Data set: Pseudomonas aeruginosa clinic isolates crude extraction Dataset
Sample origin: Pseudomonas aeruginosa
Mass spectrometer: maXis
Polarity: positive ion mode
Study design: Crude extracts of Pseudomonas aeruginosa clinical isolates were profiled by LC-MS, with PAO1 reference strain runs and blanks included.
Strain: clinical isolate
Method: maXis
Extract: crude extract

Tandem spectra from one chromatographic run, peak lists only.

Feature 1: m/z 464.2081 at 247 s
464.2062 100
407.6684 93
408.1692 34
116.0672 27
452.5339 18
408.6639 16
410.8302 15
147.0398 14
420.1919 13
183.1433 12
437.1955 12
229.1459 12
441.2329 12
132.0818 12
365.8359 11
433.8549 11
316.0596 11
357.6847 11

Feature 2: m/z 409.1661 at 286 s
339.2107 100
409.1626 62
321.2062 44
316.8429 41
332.8604 37
292.9019 28
370.8763 28
322.2141 25
132.9863 24
352.8576 23
357.2235 22
290.8935 19
351.8614 19
233.1055 18
334.8498 18
269.0173 18
295.3698 18
316.0384 18

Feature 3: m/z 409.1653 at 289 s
409.1644 100
339.2147 91
321.2010 84
340.2184 30
370.8695 29
357.2224 28
332.8556 21
368.8858 19
335.8623 18
292.8972 17
333.0359 17
211.2150 17
246.8840 16
159.0170 15
319.8760 15
176.8881 15
235.0409 15
303.0421 15

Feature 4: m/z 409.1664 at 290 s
409.1641 100
339.2149 90
321.2006 78
370.8718 51
340.2149 36
223.9241 31
403.0207 26
350.8641 25
316.8445 23
357.2200 22
368.8795 22
374.0150 21
261.0237 20
196.9062 19
220.2063 19
232.9303 19
265.8556 18
274.2855 18

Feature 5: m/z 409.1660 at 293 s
339.2142 100
409.1640 67
321.2024 54
183.0634 51
201.0763 38
237.0938 34
345.1850 31
299.8901 31
370.8739 30
357.2234 30
368.8830 29
184.0678 25
316.8441 25
340.2141 22
214.9232 20
390.2474 19
216.0408 18
312.9168 18

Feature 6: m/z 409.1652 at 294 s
409.1669 100
321.1998 69
339.2160 50
357.2227 46
316.8415 32
219.0832 26
334.8604 26
336.8691 24
249.0860 23
201.0716 23
352.8630 23
370.8703 23
341.2182 22
237.0986 22
340.2164 20
316.8841 18
266.3066 17
211.0560 16

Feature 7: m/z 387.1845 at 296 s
175.0110 100
275.0615 29
331.1216 23
231.0703 23
339.2105 18
227.0453 16
292.8977 13
305.2359 12
314.8514 12
219.0862 11
235.1049 11
275.8557 11
271.8368 10
119.0865 10
251.9001 10
313.7266 9
200.0353 9
317.3552 9

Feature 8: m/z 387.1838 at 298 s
175.0117 100
321.1993 21
331.1216 20
275.0623 16
231.0755 12
251.1149 12
176.0113 11
170.0069 10
230.9241 10
316.8753 9
209.1273 9
336.8691 9
105.0325 9
112.9004 9
334.8569 9
163.0259 9
256.8637 9
315.8494 8

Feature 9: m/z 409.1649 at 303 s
409.1628 100
339.2130 79
321.2022 60
370.8717 29
341.2246 27
340.2136 26
357.2238 26
274.8843 23
334.8518 22
316.8401 20
252.8641 18
322.2095 17
287.8734 17
260.0147 16
332.8559 16
232.9290 15
310.2064 15
312.0062 15

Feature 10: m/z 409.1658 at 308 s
409.1639 100
339.2114 80
321.2004 45
352.8631 26
370.8720 24
334.8516 22
244.0854 22
314.8463 20
340.2177 18
214.9284 15
368.8643 15
316.0490 15
340.9850 15
368.0344 15
247.1247 14
108.0938 14
205.9124 14
227.7973 14

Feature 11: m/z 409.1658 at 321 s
409.1649 100
339.2117 30
321.2019 21
357.2279 11
352.8748 10
310.9127 9
370.8738 9
388.8824 9
340.2146 8
292.8932 8
350.8669 8
341.2182 8
322.2065 8
379.1060 6
340.3499 6
274.8853 6
354.1635 6
362.8366 6

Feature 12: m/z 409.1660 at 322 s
409.1648 100
339.2123 36
321.2029 23
340.2103 9
352.8658 8
230.0604 7
314.8358 7
341.2240 6
309.1157 6
350.8701 6
322.2133 5
323.2215 5
292.8694 4
211.2150 4
196.9053 4
353.2358 4
370.8756 4
269.0205 4

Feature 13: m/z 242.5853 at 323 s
226.2464 100
230.9222 63
136.9249 45
219.0882 43
80.0507 41
154.9382 37
159.9800 35
194.9092 34
108.8790 33
149.0557 33
135.0784 33
118.9195 31
216.9510 31
199.0607 30
234.9403 30
183.0707 29
198.1297 29
221.9246 29

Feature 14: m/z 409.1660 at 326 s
409.1656 100
339.2108 13
321.2024 13
352.8621 8
316.8459 8
357.2242 7
314.8489 5
370.8761 5
334.8521 5
368.8791 5
340.2146 4
350.8641 4
358.2373 4
358.3532 4
300.0647 4
220.1813 4
153.0625 3
170.0717 3

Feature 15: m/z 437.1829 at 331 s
437.1830 100
260.1590 16
360.8524 15
342.8401 12
391.8640 11
245.1058 11
328.1860 11
297.9598 10
206.1208 10
327.8006 10
147.9553 10
212.9112 10
321.8570 10
322.8712 10
329.8745 10
418.3429 10
330.3878 9
299.3381 9

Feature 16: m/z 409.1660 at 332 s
409.1654 100
339.2102 21
321.2021 15
340.2168 12
368.8709 7
334.8516 6
360.8691 6
352.8639 6
316.8423 5
323.2173 5
350.8650 5
343.2033 5
332.8570 4
357.2215 4
334.0167 4
260.8075 4
274.8906 4
208.9317 3

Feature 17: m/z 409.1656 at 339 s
409.1649 100
339.2106 72
321.2029 35
316.8425 25
332.8470 22
358.2347 20
352.8545 18
322.2081 17
368.8755 17
340.2164 15
370.8740 14
334.8601 13
58.0055 13
295.0759 12
176.9331 11
380.8430 11
281.8810 10
286.9664 10

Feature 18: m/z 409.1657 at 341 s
339.2122 100
409.1676 92
321.2047 55
357.2209 36
370.8746 27
334.8534 27
322.2139 24
352.8586 23
340.2123 21
332.8562 20
323.2036 20
292.8981 19
147.1145 18
307.0406 18
223.9143 16
254.7336 16
270.9161 15
173.1228 15

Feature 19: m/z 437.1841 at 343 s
437.1810 100
350.8545 8
334.8496 7
380.8663 7
351.1392 6
147.1145 5
303.2118 5
340.3865 5
372.1708 5
203.9165 5
293.8505 5
311.7954 5
351.8539 5
346.9833 5
183.1546 5
317.1603 5
385.1810 5
398.8245 5

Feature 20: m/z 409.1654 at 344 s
339.2122 100
321.2024 78
409.1675 64
322.2033 49
352.8611 39
316.8435 39
340.2177 36
357.2220 32
256.8755 23
290.8950 23
370.8654 22
385.3707 18
300.1026 17
274.8392 17
302.8551 17
107.9884 16
198.7742 16
310.9138 16

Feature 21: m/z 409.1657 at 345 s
321.2001 100
339.2112 62
357.2265 56
334.8594 36
340.2147 35
409.1641 32
352.8649 31
316.8421 29
322.2037 25
269.9206 24
313.9697 22
299.8925 21
325.2029 21
350.8799 21
370.8676 21
256.8835 20
292.8998 20
401.8930 20

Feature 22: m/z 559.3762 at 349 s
272.1934 100
288.1880 82
273.2005 26
289.1905 23
274.1987 13
270.1815 11
370.8673 10
442.8323 9
451.7757 9
178.9150 9
507.9906 8
163.9567 8
320.8621 8
538.7987 8
251.7709 7
543.7966 7
230.8848 7
191.1757 7

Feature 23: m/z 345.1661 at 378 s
227.0881 100
245.0997 71
209.0785 48
185.0073 37
221.1078 35
203.0157 30
281.1158 27
240.2196 24
263.1047 22
193.0531 21
67.9238 20
197.9870 20
205.0855 20
237.7627 20
295.1237 20
137.9939 20
166.0518 19
294.8748 19

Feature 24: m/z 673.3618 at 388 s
673.3619 100
381.2500 32
503.2376 18
315.0938 16
527.3055 15
475.2320 6
528.3057 6
301.2062 5
229.9398 5
488.3029 5
594.2586 5
185.0432 5
468.0613 5
357.1892 5
415.2283 5
578.7672 5
528.3691 5
333.1089 5

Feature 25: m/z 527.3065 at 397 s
381.2540 100
527.3066 80
211.1248 68
357.1788 57
212.1249 21
358.1772 16
382.2547 16
402.1562 11
525.3040 11
258.1386 11
344.2101 11
446.8470 11
189.0639 11
215.8772 10
205.9609 10
207.0127 10
322.1675 10
381.0332 10

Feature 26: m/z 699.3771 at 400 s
699.3762 100
503.2335 23
553.3246 20
407.2625 13
173.0077 9
408.2735 8
315.0981 8
635.0445 7
442.2005 7
111.0398 7
264.2171 6
368.8781 6
521.3607 6
461.7997 6
438.9690 6
517.1727 6
657.7037 5
260.1622 5

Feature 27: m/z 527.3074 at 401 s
527.3053 100
357.1810 67
211.1239 52
381.2501 49
382.2529 18
212.1284 15
169.0419 12
446.8470 7
187.0531 7
358.1833 7
170.8066 6
460.9836 6
480.6544 6
298.1864 6
430.8060 6
246.1095 5
469.1679 5
315.2151 5

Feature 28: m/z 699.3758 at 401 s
699.3785 100
407.2691 29
553.3138 9
315.0970 8
405.1694 7
551.9066 7
660.1596 7
589.4777 7
335.0826 7
460.4628 6
230.0483 6
686.6319 6
122.0392 6
247.0659 6
153.1240 6
170.9938 6
302.8378 6
357.1832 6

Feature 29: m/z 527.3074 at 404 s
527.3069 100
381.2516 74
357.1811 66
211.1236 30
382.2584 21
358.1826 20
187.0522 13
169.0405 12
212.1226 9
359.1884 9
343.1075 7
383.2487 6
129.0590 5
394.2103 5
216.1081 5
334.3439 5
320.7375 5
212.1555 5

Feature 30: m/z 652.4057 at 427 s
511.3859 100
512.3919 54
217.1373 24
513.3844 22
255.1491 18
430.3189 17
282.2743 14
412.7879 14
256.1642 13
313.9133 13
273.1652 13
184.0717 12
178.9549 11
551.7150 11
199.1296 11
319.2182 11
623.0965 11
467.3301 11

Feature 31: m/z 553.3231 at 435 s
553.3221 100
407.2660 75
357.1830 37
211.1221 20
408.2698 20
187.0536 18
421.2486 16
284.0793 14
300.9336 13
440.3120 13
546.1647 13
409.1790 12
420.3322 12
318.1388 12
129.0589 12
265.8751 11
219.1303 11
169.0446 11

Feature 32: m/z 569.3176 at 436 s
569.3156 100
399.1890 63
381.2536 35
211.1243 29
400.1965 26
211.0493 26
211.0965 20
409.2634 19
286.1818 18
409.2313 18
507.8158 18
221.0957 17
411.1851 17
212.0686 17
480.4757 17
439.0732 16
491.2874 16
151.0341 16

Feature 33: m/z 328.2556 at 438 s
328.2549 100
159.0623 13
172.0705 13
234.8915 8
132.0406 7
169.0176 7
200.0691 7
160.0655 6
209.0468 6
303.1529 6
187.2250 6
197.9730 6
130.0619 6
185.0759 6
270.9128 6
326.2444 6
290.2372 6
326.1677 6

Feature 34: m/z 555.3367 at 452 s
555.3392 100
357.1782 36
409.2841 36
239.1561 21
211.1256 20
385.2148 16
410.2876 16
169.0423 9
434.1648 7
120.0413 7
253.1361 6
314.0331 6
340.3608 6
411.2834 6
127.1454 6
239.9299 6
245.0310 5
305.6863 5

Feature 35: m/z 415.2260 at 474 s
295.1862 100
313.1990 61
331.2067 61
413.3133 51
314.2004 31
296.1915 23
332.2090 19
268.8379 14
385.2028 14
369.8835 13
341.0070 13
161.1191 12
284.1262 12
154.9359 12
338.8360 12
134.0895 12
303.8875 12
338.8950 12

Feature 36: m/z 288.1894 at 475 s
288.1894 100
175.0587 72
186.0511 29
176.0615 29
188.0653 22
286.1744 14
187.0539 11
146.0592 9
174.0507 8
230.1117 7
202.0772 6
201.0770 4
280.7800 4
158.0586 4
179.1172 4
174.9885 4
214.7593 4
80.9465 4

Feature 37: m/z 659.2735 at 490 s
659.2726 100
199.0940 12
460.8128 11
538.2263 11
413.8878 11
535.8156 11
468.3195 10
171.0953 10
325.2056 10
491.7681 10
409.0139 10
314.2446 10
305.7732 10
367.2525 10
592.7515 10
307.1800 9
493.2468 9
524.7816 9

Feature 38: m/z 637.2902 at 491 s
581.2285 100
637.2897 56
525.1681 39
582.2365 28
583.2361 16
393.0769 14
337.0144 13
295.1007 12
313.2018 10
584.2399 10
394.0746 10
469.1016 9
532.2487 9
314.2729 9
355.0373 8
399.9295 8
532.5562 8
564.1699 8

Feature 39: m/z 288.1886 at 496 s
288.1895 100
175.0587 68
188.0651 31
186.0502 24
147.0638 12
202.0834 10
286.1725 8
176.0626 7
174.0515 7
190.0867 6
274.0615 5
157.9086 5
161.0509 5
187.0520 5
223.1559 5
267.1674 4
268.1730 4
177.0628 4

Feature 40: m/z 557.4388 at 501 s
301.2043 100
302.2072 22
245.1579 4
513.1006 4
223.0454 3

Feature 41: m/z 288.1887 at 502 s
288.1890 100
175.0575 59
286.1740 23
186.0493 21
147.0615 8
188.0655 6
202.0812 6
146.0599 6
176.0608 6
174.0536 5
66.9210 4
162.0578 4
161.1494 4
81.0056 3
92.8661 3
251.0865 3
172.0727 3
191.0464 3

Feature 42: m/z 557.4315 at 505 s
378.2811 100
378.7793 66
379.2819 24
245.1522 18
288.9172 13
497.1750 9
379.7814 9
433.2990 8
380.2751 7
201.1029 7
521.3425 7
381.2739 7
329.6867 7
245.0248 6
374.0996 6
489.3031 6
551.2479 6
380.7809 6

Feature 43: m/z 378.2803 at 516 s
245.1550 100
223.0409 75
323.2162 72
341.2327 53
217.1356 48
348.1848 44
282.0981 41
313.2440 41
254.1569 40
324.2128 40
267.2617 39
112.9934 39
295.0963 37
337.2708 37
341.2987 37
113.0314 37
246.1532 37
265.1717 37

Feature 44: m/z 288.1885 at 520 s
288.1899 100
175.0582 73
186.0515 20
188.0628 16
146.0572 14
176.0614 8
147.0617 8
286.1714 7
174.0523 6
189.0744 6
279.0064 5
264.9677 5
195.2287 5
214.1243 5
214.0888 5
202.0843 4
159.0429 4
248.2641 4

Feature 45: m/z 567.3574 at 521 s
277.1711 100
327.1531 81
279.1871 57
328.1551 35
329.1687 30
278.1786 27
280.1904 23
567.3609 19
313.1670 19
226.9458 15
233.1844 13
295.1852 13
467.1795 13
330.1708 12
390.8588 12
313.9309 12
531.2901 12
427.1929 12

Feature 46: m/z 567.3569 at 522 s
327.1527 100
277.1713 99
279.1874 40
329.1673 31
313.1796 31
328.1588 29
330.1664 23
278.1741 22
226.9446 18
122.9021 17
227.1223 16
239.9945 15
390.8413 14
221.1489 14
331.1619 13
401.2153 13
567.3613 13
277.1092 13

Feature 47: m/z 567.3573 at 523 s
277.1708 100
327.1516 68
329.1658 57
280.1890 32
279.1862 32
328.1629 22
278.1733 18
226.9479 17
390.8446 15
437.0541 14
140.9655 14
237.8302 11
354.8600 11
296.6839 11
313.1769 11
371.2657 11
309.1633 10
235.2178 10

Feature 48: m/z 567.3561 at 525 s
277.1698 100
327.1523 32
278.1771 15
567.3542 12
279.1854 9
313.1730 9
330.1780 8
226.9453 8
328.1581 7
288.1961 6
229.1201 6
305.2343 6
310.0347 5
386.2849 5
329.1638 5
162.0774 5
385.2379 5
424.7216 5

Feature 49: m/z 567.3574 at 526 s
277.1721 100
327.1533 79
278.1752 19
329.1649 18
567.3560 13
279.1873 12
328.1537 10
390.8438 9
280.1877 8
313.1741 7
329.1324 7
226.9431 6
425.8086 6
49.0380 5
279.2523 5
238.9849 4
481.7802 4
326.1461 4

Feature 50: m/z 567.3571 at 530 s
277.1710 100
327.1504 50
278.1732 44
328.1530 19
329.1677 17
279.1844 14
226.9456 13
313.1713 11
158.9585 9
564.3800 9
567.3535 8
270.9226 7
214.9050 7
219.0420 7
391.2382 6
134.0895 6
163.9287 6
367.7825 6

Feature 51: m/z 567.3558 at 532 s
277.1699 100
327.1532 91
279.1858 34
278.1720 33
329.1597 18
328.1591 14
567.3488 12
313.1724 9
326.1353 9
226.9436 8
214.8905 7
505.3848 7
520.1760 7
272.1517 7
310.1959 7
158.9627 6
505.2641 6
532.8526 6

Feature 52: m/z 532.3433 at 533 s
532.3469 100
327.2150 13
464.0036 12
510.2660 12
217.1327 11
497.2705 11
423.7957 11
185.0784 11
489.4199 10
511.4116 10
485.7919 10
208.0873 10
503.2452 10
395.7202 10
173.0757 10
399.2255 9
469.2023 9
495.2898 9

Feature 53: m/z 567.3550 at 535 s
277.1707 100
327.1514 65
567.3505 23
278.1758 22
226.9456 17
279.1851 16
328.1552 12
532.8610 12
532.3515 12
329.1618 11
250.1827 11
261.0549 8
313.2089 8
322.8678 8
277.0926 8
119.8932 8
163.9108 7
313.1673 7

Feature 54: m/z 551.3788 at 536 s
551.3799 100
313.2634 12
173.0835 11
291.1053 11
517.8604 11
239.1172 10
199.1642 10
332.1508 10
484.9374 10
421.7998 9
282.9011 9
362.8593 9
370.2623 9
464.8265 9
549.3147 9
164.0382 9
476.0735 9
306.8489 8

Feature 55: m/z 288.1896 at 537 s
288.1882 100
175.0589 66
186.0505 47
188.0642 20
177.0574 10
147.0624 9
286.1711 9
176.0591 8
135.0101 8
99.8510 7
120.9868 7
285.3513 7
226.0863 6
200.0671 6
187.0538 6
187.0182 6
202.0922 6
57.9616 6

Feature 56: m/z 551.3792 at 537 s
551.3784 100
295.1442 19
537.3407 11
495.8300 11
239.1216 10
328.1320 10
511.7723 10
442.3092 10
145.9564 9
385.2262 9
298.9047 9
398.7798 9
480.2925 9
549.3535 8
313.2722 8
231.9862 8
462.7961 8
505.8633 8

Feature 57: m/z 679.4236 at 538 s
679.4230 100
367.0200 15
496.7605 13
382.3427 13
368.2289 12
242.9215 12
428.9007 11
385.2223 11
487.1651 10
580.1461 10
677.5566 10
273.0417 10
354.9762 10
642.4189 10
677.4705 10
362.8479 10
423.2015 10
169.1210 9

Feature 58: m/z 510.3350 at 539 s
510.3351 100
219.2049 20
507.3573 20
158.9652 16
177.1104 14
322.2646 14
114.1316 13
226.9482 13
507.3236 13
99.9563 13
250.1859 13
284.8475 12
255.1814 12
285.2762 12
364.8018 12
465.2472 12
327.7537 11
467.1881 11

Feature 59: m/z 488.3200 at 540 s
488.3224 100
323.2129 27
285.2717 24
341.2250 20
303.2775 11
359.2406 11
286.2760 10
345.3549 9
342.2316 8
298.7087 7
139.1084 7
336.0044 7
291.0341 7
345.2662 7
144.0666 7
357.2245 7
288.1840 6
304.7480 6

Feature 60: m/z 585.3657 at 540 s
585.3623 100
583.3515 65
301.6690 5
342.8423 5
540.0922 5
123.1117 5
302.1943 5
389.0851 5
512.7762 5
492.5226 5
200.0662 4
287.0169 4
308.9045 4
401.1840 4
583.7736 4
437.1896 4
472.2102 4
501.2615 4

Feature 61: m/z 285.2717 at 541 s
175.0585 100
186.0499 75
146.0568 34
147.0619 27
188.0650 27
187.0550 23
201.0725 17
174.0525 15
202.0787 14
189.0690 12
200.0701 11
187.0835 11
172.1167 10
159.1483 9
225.1153 9
121.0984 9
240.1671 9
109.1054 9

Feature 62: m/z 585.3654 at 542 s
585.3669 100
583.3503 81
582.3029 16
226.0833 12
392.8489 10
252.1718 10
362.6737 10
545.2679 10
304.1580 9
340.2654 9
583.5024 9
360.2383 9
520.3983 9
226.9425 9
296.1360 9
338.7262 9
520.3044 9
257.0404 9

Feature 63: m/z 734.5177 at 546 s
575.4859 100
576.4941 97
591.5197 80
590.5101 43
488.8199 23
577.4896 21
589.5087 21
593.5256 20
289.0693 18
319.2578 18
599.1561 17
422.2411 15
628.7395 15
477.3155 15
565.9288 15
631.2057 15
398.8920 15
226.9583 14

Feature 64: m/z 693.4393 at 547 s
693.4366 100
288.9127 23
551.4915 17
311.2793 14
630.7460 14
506.3537 13
216.0525 13
149.0072 12
431.5080 12
186.0837 12
419.1813 12
507.3721 12
354.1298 11
221.0986 11
647.8094 11
394.3011 11
553.4777 10
574.9406 10

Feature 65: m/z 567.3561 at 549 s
277.1710 100
327.1504 48
226.9464 42
278.1703 37
158.9596 23
329.1647 19
313.1722 18
280.1904 12
497.3240 10
273.1600 10
279.1877 10
498.3267 8
137.1168 8
207.0871 8
426.8517 8
327.2786 8
228.8281 8
184.0866 8

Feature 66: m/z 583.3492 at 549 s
583.3521 100
281.1286 18
380.8468 15
282.1405 14
158.9639 13
330.8818 13
244.9252 9
311.0723 9
351.8278 9
522.3498 9
161.9660 8
416.1691 8
308.8975 8
336.8435 8
581.4307 8
547.8533 8
559.8647 8
566.1985 8

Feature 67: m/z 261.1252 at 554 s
175.0583 100
176.0628 26
261.1235 19
188.0645 19
146.0545 18
147.0629 16
174.8491 11
159.0705 10
129.9440 10
120.9780 10
67.8943 9
189.0778 9
235.9321 9
161.0383 9
71.8965 9
73.0309 9
122.0788 9
158.0586 9

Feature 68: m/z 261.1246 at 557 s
175.0583 100
147.0630 40
146.0588 16
188.0645 14
186.0511 11
176.0661 11
127.9586 10
214.1534 10
245.2646 9
215.1209 9
214.1156 8
225.9697 8
189.0778 8
102.9070 8
217.1737 8
158.0561 8
130.0619 7
135.8388 7

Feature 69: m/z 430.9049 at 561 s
158.9610 100
389.6739 34
226.9476 26
214.1563 20
187.0617 18
90.9720 16
288.1840 16
212.9152 16
290.1695 15
121.1006 14
300.8818 14
159.9674 14
428.3159 14
312.2837 13
200.9224 13
311.2933 13
429.2838 13
357.1005 12

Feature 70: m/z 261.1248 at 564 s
175.0574 100
189.0735 14
176.0622 13
187.0590 11
188.0678 9
130.0610 7
147.0691 7
158.0586 7
96.0206 7
225.0139 6
157.0799 6
247.1215 6
130.1708 6
245.1151 6
146.0600 6
214.1127 6
97.0290 5
134.0573 5

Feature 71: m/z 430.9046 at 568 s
158.9605 100
226.9434 63
90.9737 28
300.8820 24
109.0763 20
171.1317 18
252.8799 18
393.3103 18
428.2830 18
52.0554 18
178.9948 17
429.3251 16
429.2921 16
311.2898 16
73.9089 15
412.1536 15
270.8538 14
278.1764 14

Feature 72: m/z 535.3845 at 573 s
535.3844 100
223.1233 26
279.1526 20
313.2652 20
184.0785 11
129.9842 10
265.9366 9
257.1775 9
288.7414 9
516.8469 8
318.7634 8
263.9488 8
326.7318 8
517.7110 8
281.0734 7
533.3357 7
280.1556 7
147.1169 6

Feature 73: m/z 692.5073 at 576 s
551.4917 100
552.4949 45
553.4963 11
239.2298 10
282.2707 5
313.2664 4
123.1134 3
240.2358 3

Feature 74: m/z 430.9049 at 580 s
158.9589 100
226.9463 42
90.9743 31
129.9893 17
135.0887 16
350.8622 15
153.0723 13
429.3044 13
156.9777 13
221.1104 12
224.1375 12
254.2767 12
297.8670 12
195.0953 11
351.2423 11
311.2863 10
352.0218 10
317.1178 10
